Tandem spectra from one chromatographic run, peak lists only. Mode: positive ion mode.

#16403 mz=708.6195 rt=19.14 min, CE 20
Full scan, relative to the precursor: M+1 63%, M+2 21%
46.0647, 100
369.3443, 42
708.6256, 16
343.2187, 11
706.5679, 10
295.2193, 10
161.1299, 9
276.1484, 8
107.0508, 7
137.0930, 7

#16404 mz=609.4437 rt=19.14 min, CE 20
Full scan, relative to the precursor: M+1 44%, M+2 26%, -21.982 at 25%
609.4465, 100
341.2044, 18
309.2702, 15
226.2100, 13
607.3715, 13
299.2337, 10
529.2759, 10
430.3158, 7
607.5298, 7
46.0686, 3

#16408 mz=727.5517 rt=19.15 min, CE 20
46.0645, 100
727.5533, 98
359.2150, 84
725.5359, 59
369.3474, 27
358.2048, 24
357.1978, 20
725.6164, 13
685.5407, 13
385.3033, 12

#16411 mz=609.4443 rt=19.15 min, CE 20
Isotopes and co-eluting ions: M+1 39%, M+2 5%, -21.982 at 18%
609.4446, 100
341.2069, 24
153.0493, 12
414.1582, 10
339.2837, 10
282.2765, 6
607.3517, 6
342.2098, 5
607.4497, 5
46.0419, 2

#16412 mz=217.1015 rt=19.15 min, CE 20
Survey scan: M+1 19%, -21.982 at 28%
217.1014, 100
91.0522, 48
155.0812, 44
123.9079, 15
124.8826, 15
141.1551, 15
172.2154, 15
190.0029, 15
196.0734, 15
196.1659, 15

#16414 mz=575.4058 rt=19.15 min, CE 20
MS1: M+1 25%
575.4042, 100
464.3856, 23
573.3902, 19
189.1634, 18
557.5258, 17
303.2298, 16
482.9471, 16
427.2375, 14
283.2623, 12
425.4678, 11

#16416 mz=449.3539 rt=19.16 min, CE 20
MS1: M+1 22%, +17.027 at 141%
449.3538, 100
205.1536, 15
74.0963, 15
58.0706, 14
40.9636, 14
359.1651, 12
337.2346, 12
244.0748, 9
235.0219, 9
239.1470, 7

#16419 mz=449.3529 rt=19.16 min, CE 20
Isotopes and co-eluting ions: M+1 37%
449.3538, 100
46.0643, 30
222.0897, 20
360.3194, 8
284.2659, 8
59.0724, 3
106.9470, 3
108.9901, 3
239.0724, 3
250.2178, 3

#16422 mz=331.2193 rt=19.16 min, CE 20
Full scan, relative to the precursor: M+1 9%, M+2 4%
331.2224, 100
44.0482, 69
195.0209, 65
43.0174, 63
58.0634, 55
144.0680, 51
153.0770, 18
231.1105, 18
275.9950, 18

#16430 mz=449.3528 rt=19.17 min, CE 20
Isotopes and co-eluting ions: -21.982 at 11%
449.3541, 100
135.0417, 14
337.2249, 12
266.2445, 10
151.1250, 3
146.9518, 3
168.8167, 3
215.7942, 3
228.2331, 3
233.8376, 3

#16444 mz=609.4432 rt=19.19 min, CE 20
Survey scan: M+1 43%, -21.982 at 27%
609.4473, 100
341.2047, 42
233.0714, 15
562.9714, 14
266.2795, 14
322.2443, 10
251.1259, 10
607.3563, 10
225.1949, 10
473.0974, 7

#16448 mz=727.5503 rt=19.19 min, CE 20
46.0651, 100
727.5516, 64
357.1974, 37
341.1999, 26
359.2156, 20
725.5383, 19
135.1145, 16
89.0594, 11
231.1268, 11
105.0841, 11

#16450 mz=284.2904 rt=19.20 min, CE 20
284.2908, 100
57.0686, 69
42.0357, 36
45.0333, 30
59.0601, 25
71.0836, 19
74.0586, 19
54.0327, 18
60.0795, 18
169.1193, 17

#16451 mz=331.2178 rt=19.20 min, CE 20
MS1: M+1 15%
331.2196, 100
91.0537, 48
313.3272, 26
235.0385, 24
207.0823, 23
91.0629, 14
58.0154, 5
102.1216, 5
106.8609, 5
130.0317, 5

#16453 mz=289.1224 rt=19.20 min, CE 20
289.1219, 100
53.9298, 8
147.9251, 8
151.1270, 8
163.1712, 8
165.2154, 8
207.8841, 8
221.7500, 8
225.2039, 8
235.1228, 8

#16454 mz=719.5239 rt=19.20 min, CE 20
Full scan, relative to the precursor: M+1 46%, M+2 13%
719.5314, 100
717.5306, 48
349.2300, 37
717.5124, 35
717.5645, 28
353.2250, 19
184.0708, 15
109.0997, 12
162.1327, 12
349.1943, 11

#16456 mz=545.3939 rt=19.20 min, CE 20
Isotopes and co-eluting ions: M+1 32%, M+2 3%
60.0433, 100
545.3948, 60
471.0874, 17
158.9707, 12
172.1121, 9
260.1141, 9
102.0897, 8
278.2424, 6
439.0323, 6
472.1012, 4

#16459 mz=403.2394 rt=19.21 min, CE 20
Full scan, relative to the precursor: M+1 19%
403.2373, 100
360.3162, 22
324.1493, 21
230.9030, 15
299.2804, 12
95.0851, 8
78.9922, 4
238.1571, 4
288.8308, 4
303.2052, 4

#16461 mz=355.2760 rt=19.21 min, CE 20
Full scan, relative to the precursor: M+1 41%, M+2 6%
355.2761, 100
58.0646, 23
330.1476, 8
114.0636, 6
86.0364, 2
96.1012, 2
117.9215, 2
172.8925, 2
207.0148, 2
240.1429, 2

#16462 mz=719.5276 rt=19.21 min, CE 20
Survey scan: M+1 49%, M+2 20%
719.5292, 100
349.2311, 50
351.2096, 39
369.3449, 33
349.1936, 30
717.5229, 25
59.0578, 22
717.5666, 18
277.1526, 16
435.2636, 16

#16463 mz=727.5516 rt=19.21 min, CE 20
46.0644, 100
727.5501, 49
357.1985, 25
725.5396, 25
369.3446, 15
46.0766, 13
360.2145, 12
47.0673, 10
184.0677, 10
725.6158, 9

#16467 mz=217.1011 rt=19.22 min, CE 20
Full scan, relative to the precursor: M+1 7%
217.1017, 100
184.8816, 13
205.8495, 13
214.0799, 13

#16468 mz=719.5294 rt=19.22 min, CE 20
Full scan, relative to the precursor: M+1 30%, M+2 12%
719.5252, 100
717.5167, 84
351.2086, 79
717.5676, 71
349.2294, 60
349.1919, 59
350.1968, 28
188.1482, 20
702.5174, 20
211.2055, 19

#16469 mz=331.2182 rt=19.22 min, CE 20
91.0529, 100
331.2173, 82
46.0641, 53
46.9851, 22
85.0275, 18
78.9140, 10
90.1278, 10
171.1692, 10
218.8875, 10
286.9800, 10

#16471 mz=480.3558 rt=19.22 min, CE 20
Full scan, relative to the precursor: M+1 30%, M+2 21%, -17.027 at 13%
164.9181, 100
45.0340, 81
234.1360, 69
177.1633, 63
205.0992, 63
344.9953, 59
478.3665, 58
41.9806, 15
64.0108, 15
143.1339, 15

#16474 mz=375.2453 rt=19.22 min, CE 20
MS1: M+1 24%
375.2454, 100
158.0639, 4
68.0228, 3
58.0645, 2
331.1694, 2
271.2192, 1

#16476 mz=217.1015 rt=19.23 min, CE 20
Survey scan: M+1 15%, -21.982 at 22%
46.8732, 100
59.2634, 100
69.3488, 100
74.8707, 100
80.6407, 100
93.0322, 100
96.3201, 100
96.5192, 100
115.6422, 100
125.8223, 100

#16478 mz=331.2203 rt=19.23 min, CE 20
331.2220, 100
133.8882, 10
138.8935, 10
233.7799, 10
254.1940, 10
281.1154, 10
296.9703, 10
309.0847, 10
326.6756, 10

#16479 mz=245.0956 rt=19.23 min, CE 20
43.0527, 100
43.4744, 27
47.9816, 27
48.4355, 27
49.1348, 27
52.8732, 27
58.5830, 27
69.3802, 27
100.4292, 27
123.8554, 27

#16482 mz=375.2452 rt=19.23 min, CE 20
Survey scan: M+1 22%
375.2449, 100
312.2232, 3
248.0991, 3
123.0500, 2
124.9651, 2
105.0711, 2
352.0047, 2
127.0346, 2
249.1032, 2
276.2297, 2

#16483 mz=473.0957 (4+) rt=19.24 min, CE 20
473.0948, 100
59.9894, 52
46.0647, 39
57.0697, 25
172.1146, 21
116.0497, 18
41.0391, 14
471.1010, 13
475.0968, 13
222.1829, 12

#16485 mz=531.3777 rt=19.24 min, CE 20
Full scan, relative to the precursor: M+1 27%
531.3771, 100
60.0432, 74
464.3878, 57
114.0620, 49
349.1799, 41
529.3723, 33
355.1490, 28
417.0397, 28
141.8188, 9
173.1013, 9

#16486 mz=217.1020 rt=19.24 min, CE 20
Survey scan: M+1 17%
217.1056, 100
158.1492, 83
55.9522, 22
84.8639, 22
155.1726, 22
214.1719, 22

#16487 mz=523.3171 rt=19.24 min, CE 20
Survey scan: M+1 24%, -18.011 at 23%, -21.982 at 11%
523.3165, 100
164.9229, 57
204.0699, 43
57.0689, 39
102.1059, 36
370.0028, 32
521.4540, 26
463.3033, 22
521.2979, 19
97.9341, 8

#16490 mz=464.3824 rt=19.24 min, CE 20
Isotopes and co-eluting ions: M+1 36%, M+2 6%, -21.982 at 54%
464.3829, 100
293.1747, 1

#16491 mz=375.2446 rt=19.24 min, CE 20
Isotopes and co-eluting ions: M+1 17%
375.2452, 100
57.0702, 4
70.0349, 3

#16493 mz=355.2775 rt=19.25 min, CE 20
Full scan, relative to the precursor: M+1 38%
355.2757, 100
58.0641, 84
95.0840, 49
294.2390, 33
42.0409, 28
296.2910, 21
42.9536, 8
56.0181, 8
78.0327, 8
146.9365, 8

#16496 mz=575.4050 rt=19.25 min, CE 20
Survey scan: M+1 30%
575.4047, 100
573.3944, 12
558.4867, 12
136.0463, 11
201.0857, 10
443.4067, 10
465.3904, 9
420.0298, 8
464.3796, 6
289.0779, 4

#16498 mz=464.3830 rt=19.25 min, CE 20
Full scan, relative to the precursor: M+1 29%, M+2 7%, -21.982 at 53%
464.3824, 100
118.0839, 1
46.0645, 1
462.6942, 1
246.0046, 1
216.8643, 1
357.1370, 1
426.2504, 1

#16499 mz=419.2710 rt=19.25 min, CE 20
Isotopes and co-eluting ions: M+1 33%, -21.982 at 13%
419.2703, 100
180.1359, 4
356.3183, 3
317.2388, 3
88.1027, 1
111.0375, 1
129.8597, 1
161.8028, 1
214.0477, 1
227.7585, 1

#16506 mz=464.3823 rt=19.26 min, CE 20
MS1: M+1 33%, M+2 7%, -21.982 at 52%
464.3828, 100
156.0690, 1
133.0856, 1
389.0205, 1
377.1921, 1
61.0385, 1
405.2194, 1
337.1579, 1

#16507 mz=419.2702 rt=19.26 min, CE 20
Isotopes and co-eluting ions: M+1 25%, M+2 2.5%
419.2705, 100
53.0000, 7
145.0964, 3
341.2633, 3
403.1872, 3
294.6768, 1
133.0638, 1
139.9830, 1
175.9188, 1
235.8174, 1

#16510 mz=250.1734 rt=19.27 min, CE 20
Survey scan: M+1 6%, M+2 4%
53.0392, 100
237.0166, 71
42.0193, 26
52.0467, 26
74.9672, 26
131.1417, 26
168.9841, 26
209.1414, 26
248.1586, 26

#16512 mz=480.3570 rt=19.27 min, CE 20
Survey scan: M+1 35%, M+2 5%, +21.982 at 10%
45.0366, 100
62.9799, 76
142.9349, 64
480.3582, 58
217.0814, 53
272.3365, 50
164.9251, 47
404.7453, 36
381.2753, 27
427.4092, 15

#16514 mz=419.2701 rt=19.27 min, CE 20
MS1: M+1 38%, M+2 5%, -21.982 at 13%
419.2707, 100
195.1831, 2
389.1694, 2
149.0207, 2
142.0583, 2
293.1259, 1
112.9387, 1
117.9096, 1
123.8309, 1
134.8811, 1

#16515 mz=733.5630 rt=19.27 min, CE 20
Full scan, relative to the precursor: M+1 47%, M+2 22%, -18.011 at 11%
733.5616, 100
365.2217, 71
184.0705, 42
366.2279, 21
731.9290, 13
731.5591, 11
95.0839, 10
658.3471, 10
121.0984, 10
731.4419, 9

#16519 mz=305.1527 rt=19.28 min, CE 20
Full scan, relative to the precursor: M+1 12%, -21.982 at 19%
305.1522, 100
58.0630, 80
91.0520, 34
212.2331, 33
88.0252, 6
48.0513, 5
83.9398, 5
84.0435, 5
101.0096, 5
120.0474, 5

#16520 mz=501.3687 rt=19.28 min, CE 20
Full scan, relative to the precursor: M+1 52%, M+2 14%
501.3695, 100
59.0593, 84
79.0534, 24
359.1977, 23
442.3975, 13
75.0639, 5
185.1082, 5
242.7414, 5
249.0854, 5
255.9034, 5

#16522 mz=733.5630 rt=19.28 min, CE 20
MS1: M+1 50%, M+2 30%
733.5605, 100
365.2235, 59
184.0718, 21
74.0936, 12
317.2055, 9
462.3195, 9
375.3093, 9
453.3099, 8
477.3164, 8
327.0058, 7

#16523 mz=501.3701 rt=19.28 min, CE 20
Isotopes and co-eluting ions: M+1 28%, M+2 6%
501.3680, 100
45.0324, 19
177.1106, 13
415.2018, 11
442.4045, 11
361.2121, 10
60.0550, 9
79.0816, 3
133.0891, 3
186.2218, 3

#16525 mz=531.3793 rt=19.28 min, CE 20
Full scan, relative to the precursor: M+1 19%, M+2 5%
531.3807, 100
464.3836, 20
462.9210, 11
317.1805, 10
447.0640, 9
457.1200, 8
141.8749, 2
178.1439, 2
190.0159, 2
195.1809, 2

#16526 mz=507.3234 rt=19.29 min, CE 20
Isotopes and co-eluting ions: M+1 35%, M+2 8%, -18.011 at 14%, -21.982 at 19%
507.3227, 100
142.0562, 22
421.2149, 21
398.1796, 19
211.9644, 16
172.1119, 14
252.1328, 14
46.0654, 13
505.2872, 12
464.3773, 10

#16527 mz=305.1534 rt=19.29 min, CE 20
305.1530, 100
212.2324, 26
40.2314, 6
44.3241, 6
47.4258, 6
53.7926, 6
57.1245, 6
86.0232, 6
101.2942, 6
102.1121, 6

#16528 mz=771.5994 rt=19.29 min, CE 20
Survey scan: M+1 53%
771.6022, 100
769.5841, 23
188.1012, 23
703.5529, 22
211.0850, 20
81.0686, 19
146.9787, 16
489.3464, 15
701.5989, 15
405.2196, 13

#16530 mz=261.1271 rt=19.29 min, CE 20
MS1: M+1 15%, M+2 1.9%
261.1276, 100
114.9570, 12
244.1516, 11
57.0690, 10
175.1858, 3
186.0846, 3
225.7892, 3

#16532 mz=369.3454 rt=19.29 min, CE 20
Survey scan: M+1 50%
67.0534, 100
369.3467, 85
95.0836, 62
132.0852, 53
215.1756, 50
159.1136, 47
135.1152, 45
136.1176, 43
221.2279, 43
190.1633, 42

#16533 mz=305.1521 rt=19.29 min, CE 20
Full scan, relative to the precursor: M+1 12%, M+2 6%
305.1531, 100
58.0628, 84
133.0873, 48
91.0538, 43
212.2356, 43
84.0478, 7
119.8581, 7
197.0606, 7
203.1502, 7
215.2635, 7

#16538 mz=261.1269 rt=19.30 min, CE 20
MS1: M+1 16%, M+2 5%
261.1266, 100
116.9715, 12
200.1998, 11
130.1213, 3
135.0692, 3
170.8198, 3
190.0787, 3

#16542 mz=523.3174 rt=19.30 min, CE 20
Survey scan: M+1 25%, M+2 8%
523.3177, 100
298.3447, 51
321.1569, 44
464.3850, 39
464.3051, 35
281.2580, 33
254.9462, 32
339.2072, 32
226.0496, 30
254.2512, 28

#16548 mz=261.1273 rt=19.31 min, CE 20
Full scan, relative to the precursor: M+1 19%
261.1256, 100
244.1467, 7
84.0319, 4
100.9938, 4
120.0388, 4
159.8276, 4
200.2017, 4
218.0721, 4
220.8475, 4
221.7781, 4

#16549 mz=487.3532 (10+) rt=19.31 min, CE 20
487.3540, 100
424.3912, 80
442.4048, 47
46.0650, 35
176.1428, 23
158.1345, 22
443.4046, 15
425.4033, 14
75.0284, 13
40.9636, 12

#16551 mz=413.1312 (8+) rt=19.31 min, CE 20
142.9370, 100
72.0798, 73
45.0330, 46
57.0687, 42
46.0677, 38
131.0855, 37
47.0672, 35
229.9772, 35
121.0635, 33
59.9880, 32

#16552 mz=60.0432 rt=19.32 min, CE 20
45.7969, 100
58.0561, 100

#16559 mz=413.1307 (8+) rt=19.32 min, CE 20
57.0693, 100
415.0392, 100
142.9368, 83
72.0791, 68
415.3000, 61
62.0590, 60
85.2075, 48
43.0534, 47
227.1226, 41
65.0385, 40

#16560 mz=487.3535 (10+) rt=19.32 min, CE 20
487.3536, 100
46.0642, 50
442.4011, 46
424.3893, 35
158.1332, 19
425.3957, 15
177.1073, 13
75.0243, 9
176.1463, 9
46.0752, 9

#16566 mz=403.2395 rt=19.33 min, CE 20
403.2427, 100
155.0295, 24
70.0732, 16
284.2625, 13
324.1523, 13
89.0420, 10
336.6954, 8
340.3738, 5
51.9538, 3
75.9489, 3

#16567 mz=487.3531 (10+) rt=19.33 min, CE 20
487.3536, 100
46.0643, 75
424.3909, 57
442.3976, 32
158.1351, 20
443.4086, 19
159.1349, 15
425.3985, 14
57.0685, 11
60.0452, 9

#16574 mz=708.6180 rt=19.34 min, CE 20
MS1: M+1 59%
46.0647, 100
369.3463, 15
706.5608, 11
708.6243, 10
370.3509, 9
277.2142, 9
278.2159, 6
295.2206, 6
233.2225, 6
323.3241, 6

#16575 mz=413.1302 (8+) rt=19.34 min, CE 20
142.9365, 100
71.0850, 42
121.0615, 39
415.2896, 34
45.0323, 27
116.0498, 25
44.0577, 24
415.3203, 23
72.0808, 22
57.0685, 22

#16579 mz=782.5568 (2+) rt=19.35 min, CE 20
782.5569, 100
184.0713, 93
57.0688, 60
146.9811, 44
60.0432, 37
784.5649, 36
780.5410, 35
599.4930, 30
597.4756, 27
577.5127, 23

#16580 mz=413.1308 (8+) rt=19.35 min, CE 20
142.9370, 100
57.0692, 86
155.0806, 65
415.0390, 60
133.0961, 54
72.0795, 43
227.1211, 42
229.9696, 42
271.1485, 42
45.0418, 34

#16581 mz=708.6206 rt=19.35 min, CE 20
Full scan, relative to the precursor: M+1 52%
46.0645, 100
369.3461, 62
233.2125, 19
236.2423, 16
385.2516, 15
175.1419, 13
359.1896, 13
107.0836, 13
228.1125, 11
173.1298, 11

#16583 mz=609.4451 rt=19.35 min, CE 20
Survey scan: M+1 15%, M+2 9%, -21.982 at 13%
609.4440, 100
341.2058, 79
153.0518, 37
607.3882, 37
352.0824, 31
399.2423, 30
580.4080, 30
449.0774, 28
172.0319, 25
607.4189, 21

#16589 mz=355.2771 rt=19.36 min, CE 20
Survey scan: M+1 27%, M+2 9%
355.2748, 100
62.9788, 19
47.0673, 16
58.0646, 14
44.9985, 3
60.0014, 3
81.9814, 3
156.9673, 3
216.0113, 3
221.9701, 3

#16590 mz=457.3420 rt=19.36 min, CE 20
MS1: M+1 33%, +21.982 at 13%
457.3444, 100
43.0537, 16
315.1686, 15
288.1334, 12
389.2635, 10
422.3769, 8
371.2069, 7
349.1068, 6
109.9488, 2
110.9846, 2

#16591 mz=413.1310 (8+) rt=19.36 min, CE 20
142.9362, 100
43.0537, 25
57.0699, 14
415.0341, 12
258.0299, 11
415.2930, 10
121.0605, 10
72.0873, 9
211.0167, 9
287.9630, 8

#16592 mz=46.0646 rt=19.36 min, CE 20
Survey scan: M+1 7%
42.1029, 100

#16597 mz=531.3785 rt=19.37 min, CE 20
531.3816, 100
133.0859, 30
464.4306, 30
375.0166, 27
287.1944, 10
199.0425, 5
201.1992, 5
271.0251, 5
279.0111, 5
294.1385, 5

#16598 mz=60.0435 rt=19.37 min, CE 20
43.4371, 100
49.0401, 100
56.3290, 100

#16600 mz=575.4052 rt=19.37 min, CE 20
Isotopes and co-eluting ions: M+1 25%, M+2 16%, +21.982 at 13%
575.4043, 100
136.0460, 13
45.0333, 12
136.0572, 10
114.0684, 9
341.2247, 9
544.2496, 9
573.3489, 9
546.4100, 6
91.9559, 3

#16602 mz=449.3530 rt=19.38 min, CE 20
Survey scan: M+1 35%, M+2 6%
449.3535, 100
46.0644, 17
337.2341, 10
67.0530, 9
195.0092, 7
150.0300, 6
112.0851, 2
228.2379, 2
274.1754, 2
311.3186, 2

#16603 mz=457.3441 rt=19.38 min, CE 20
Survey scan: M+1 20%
457.3436, 100
415.1547, 8
438.3709, 8
416.1507, 7
53.9645, 2
59.0096, 2
75.9489, 2
75.9818, 2
89.9563, 2
205.0700, 2

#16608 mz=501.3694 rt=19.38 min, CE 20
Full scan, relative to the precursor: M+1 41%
501.3684, 100
59.0595, 42
135.0090, 3
185.9281, 3
222.0708, 3
232.8196, 3
232.9492, 3
262.0547, 3
263.7876, 3
324.1862, 3

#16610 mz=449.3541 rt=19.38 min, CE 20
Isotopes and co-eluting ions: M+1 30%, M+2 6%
449.3551, 100
337.2276, 6
320.2731, 5
385.7654, 2
339.8666, 2
157.9554, 1
187.0464, 1
213.1977, 1
324.0673, 1
334.2872, 1

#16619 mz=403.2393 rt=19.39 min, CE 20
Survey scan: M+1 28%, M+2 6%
403.2395, 100
86.0935, 7
180.0765, 4
41.9338, 1
45.9289, 1
73.9622, 1
115.0834, 1
133.0746, 1
212.8719, 1
237.9073, 1

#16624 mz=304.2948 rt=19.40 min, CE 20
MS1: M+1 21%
304.2943, 100
91.0521, 31
213.2393, 28
231.0081, 28
290.9228, 20
219.1755, 19
93.9562, 5
105.8947, 5
142.8539, 5
173.0621, 5

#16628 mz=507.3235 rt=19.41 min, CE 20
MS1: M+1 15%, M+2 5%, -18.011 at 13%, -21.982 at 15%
507.3231, 100
46.0653, 24
143.0306, 11
146.1908, 8
120.0905, 3
123.1149, 3
129.8561, 3
170.1569, 3
193.8875, 3
342.1492, 3

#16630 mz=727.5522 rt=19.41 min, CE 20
46.0646, 100
359.2100, 24
727.5504, 21
341.2049, 18
685.5462, 17
725.5438, 13
357.1995, 10
369.3485, 8
191.0685, 7
725.6268, 7

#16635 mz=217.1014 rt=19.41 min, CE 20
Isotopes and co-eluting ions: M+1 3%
97.9791, 100
42.0051, 21
124.1530, 19
146.9518, 19
179.0681, 19
194.0736, 19

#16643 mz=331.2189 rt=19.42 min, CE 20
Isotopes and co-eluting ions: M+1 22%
331.2213, 100
120.0805, 43
56.0496, 34
288.2194, 33
184.1092, 22
298.1774, 20
83.0694, 7
180.8941, 7
259.1976, 7
299.9571, 7

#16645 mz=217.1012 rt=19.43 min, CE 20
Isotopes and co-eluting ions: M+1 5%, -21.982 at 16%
40.9605, 100
55.0063, 19
55.0156, 19
77.9785, 19
109.9406, 19

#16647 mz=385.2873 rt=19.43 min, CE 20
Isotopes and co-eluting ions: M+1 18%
385.2841, 100
81.0675, 26
133.0835, 18
339.3357, 17
57.0453, 12
321.3124, 11
338.3346, 9
227.1796, 8
53.0562, 4
127.9183, 4

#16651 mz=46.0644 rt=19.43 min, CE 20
44.4833, 100
42.6267, 90

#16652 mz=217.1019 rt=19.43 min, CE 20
41.0470, 100
135.0692, 100
181.9187, 100
192.0971, 100
205.1241, 100

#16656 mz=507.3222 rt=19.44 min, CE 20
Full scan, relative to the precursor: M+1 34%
507.3221, 100
199.0495, 18
395.9359, 15
401.1670, 15
505.4158, 14
447.3403, 11
449.3513, 11
381.2916, 10
465.1571, 8
475.2640, 7

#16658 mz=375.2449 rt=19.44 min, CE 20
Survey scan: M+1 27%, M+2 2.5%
375.2441, 100
57.0689, 2
249.1038, 2
41.0372, 2
250.1081, 2
118.0919, 1
130.0331, 1
259.1298, 1
232.2521, 1

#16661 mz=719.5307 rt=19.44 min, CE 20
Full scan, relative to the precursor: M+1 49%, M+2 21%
719.5273, 100
717.5706, 67
717.5187, 44
369.3554, 9
717.4550, 8
515.2791, 6
663.4512, 4
413.2708, 3
490.0414, 3
422.2209, 3

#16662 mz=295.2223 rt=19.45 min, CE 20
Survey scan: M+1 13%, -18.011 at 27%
183.0438, 100
155.0461, 87
46.0644, 84
184.0444, 56
83.0491, 51
134.9179, 40
127.0508, 35
42.9228, 11
98.0866, 11
100.0892, 11

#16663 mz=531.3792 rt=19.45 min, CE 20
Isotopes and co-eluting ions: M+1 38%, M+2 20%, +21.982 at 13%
531.3774, 100
464.3821, 27
60.0417, 26
419.1446, 18
529.3765, 16
88.0740, 12
76.0023, 4
104.9909, 4
138.9287, 4
305.8602, 4

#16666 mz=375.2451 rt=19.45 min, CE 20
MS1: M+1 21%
375.2447, 100
312.3811, 3
95.0455, 3
287.1770, 2
238.1765, 1
171.0765, 1

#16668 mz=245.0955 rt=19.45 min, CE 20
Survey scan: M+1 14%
43.0533, 100
62.9801, 76
76.0695, 14
113.9313, 14
185.8617, 14
192.0818, 14
240.0211, 14

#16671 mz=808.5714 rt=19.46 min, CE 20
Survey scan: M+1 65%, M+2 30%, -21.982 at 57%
808.5695, 100
184.0711, 56
146.9783, 52
806.5525, 33
603.5271, 28
317.2084, 25
700.6438, 25
256.2331, 24
99.1178, 24
469.2605, 24

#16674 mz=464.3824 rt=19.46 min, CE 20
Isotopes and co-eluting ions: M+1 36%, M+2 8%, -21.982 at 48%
464.3821, 100
111.0395, 1
357.2711, 1
156.0789, 1
338.1626, 1
358.1450, 1
385.2858, 1
462.3196, 1

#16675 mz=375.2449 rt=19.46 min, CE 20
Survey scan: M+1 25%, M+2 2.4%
375.2444, 100
59.0480, 3
332.0726, 3
185.0888, 2

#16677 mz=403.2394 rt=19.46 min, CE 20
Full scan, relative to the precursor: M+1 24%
403.2411, 100
357.1462, 16
45.0332, 14
298.2779, 11
91.8715, 3
103.1279, 3
125.0442, 3
139.9049, 3
164.8257, 3
208.0971, 3

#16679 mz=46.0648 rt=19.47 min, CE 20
40.3591, 100

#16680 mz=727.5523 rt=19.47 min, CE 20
46.0646, 100
727.5560, 27
359.2144, 16
725.5389, 13
369.3465, 12
357.1952, 10
341.1978, 9
685.5466, 8
317.2044, 8
62.0591, 8

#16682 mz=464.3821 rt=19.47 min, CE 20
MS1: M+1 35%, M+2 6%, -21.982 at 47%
464.3821, 100
248.0170, 1
396.7564, 1
186.0842, 1
243.0723, 1
282.0122, 1

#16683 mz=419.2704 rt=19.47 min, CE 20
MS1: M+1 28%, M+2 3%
419.2702, 100
239.9652, 4
88.0187, 3
403.3115, 3
155.0628, 3
191.0111, 3
137.9895, 2
223.1702, 2
348.1821, 2
293.1766, 2

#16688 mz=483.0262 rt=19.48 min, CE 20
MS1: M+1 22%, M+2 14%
40.9604, 100
45.0328, 53
81.0318, 47
46.0629, 31
344.9934, 27
132.0987, 26
473.1869, 26
164.9182, 25
204.0872, 25
483.0282, 24

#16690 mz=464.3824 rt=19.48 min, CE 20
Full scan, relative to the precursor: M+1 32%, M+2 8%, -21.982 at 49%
464.3824, 100
52.9976, 1
321.1991, 1
337.1581, 1
390.3109, 1
222.1156, 1
206.0770, 1

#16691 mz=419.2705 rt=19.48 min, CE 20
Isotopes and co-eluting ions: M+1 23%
419.2696, 100
325.1712, 4
290.2450, 3
112.0480, 3
334.1658, 3
242.9647, 3
142.0581, 2
301.2084, 2
200.9273, 1
181.9526, 1

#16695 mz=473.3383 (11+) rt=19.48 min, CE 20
473.3348, 100
172.1106, 48
307.1040, 30
46.0652, 25
295.0509, 23
164.9185, 23
475.3239, 23
118.0474, 22
475.8602, 16
476.3961, 16

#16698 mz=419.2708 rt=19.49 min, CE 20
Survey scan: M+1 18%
419.2701, 100
252.1761, 2
97.0248, 2
321.1456, 2
40.9604, 1
187.0699, 1
174.1081, 1

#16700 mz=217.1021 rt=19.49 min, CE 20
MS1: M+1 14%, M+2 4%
217.1002, 100
68.0046, 18
119.8684, 18
153.9845, 18
155.9882, 18
175.0028, 18
200.8426, 18

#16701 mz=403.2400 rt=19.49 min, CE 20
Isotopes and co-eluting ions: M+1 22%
403.2390, 100
57.0709, 20
60.0413, 15
317.1305, 10
385.3256, 7
124.8650, 3
137.0566, 3
172.0875, 3
228.7986, 3
232.0289, 3

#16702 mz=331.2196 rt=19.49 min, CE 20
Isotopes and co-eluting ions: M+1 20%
58.0632, 100
45.9524, 16
72.0126, 16
130.9186, 16
141.0375, 16
149.8929, 16
225.8483, 16
256.0920, 16

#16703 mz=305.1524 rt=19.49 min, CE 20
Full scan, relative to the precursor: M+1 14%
305.1519, 100
212.2350, 69
92.0581, 40
58.0646, 29
157.8784, 5
186.1360, 5
201.0521, 5
202.0964, 5
205.2096, 5
212.0243, 5

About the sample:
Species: Homo sapiens
Instrument: Bruker TIMS tof MS
Study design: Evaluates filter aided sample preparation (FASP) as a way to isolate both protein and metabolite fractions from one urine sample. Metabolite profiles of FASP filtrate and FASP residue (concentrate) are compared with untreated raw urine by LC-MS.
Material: urine
Extract: untreated raw urine
This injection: sample source: Urine; chromatography: Reversed phase; Bruker Intensity Solo 1.8 C18-2 (2.1 × 100 mm 1.8 μm 90 Å)
Dataset: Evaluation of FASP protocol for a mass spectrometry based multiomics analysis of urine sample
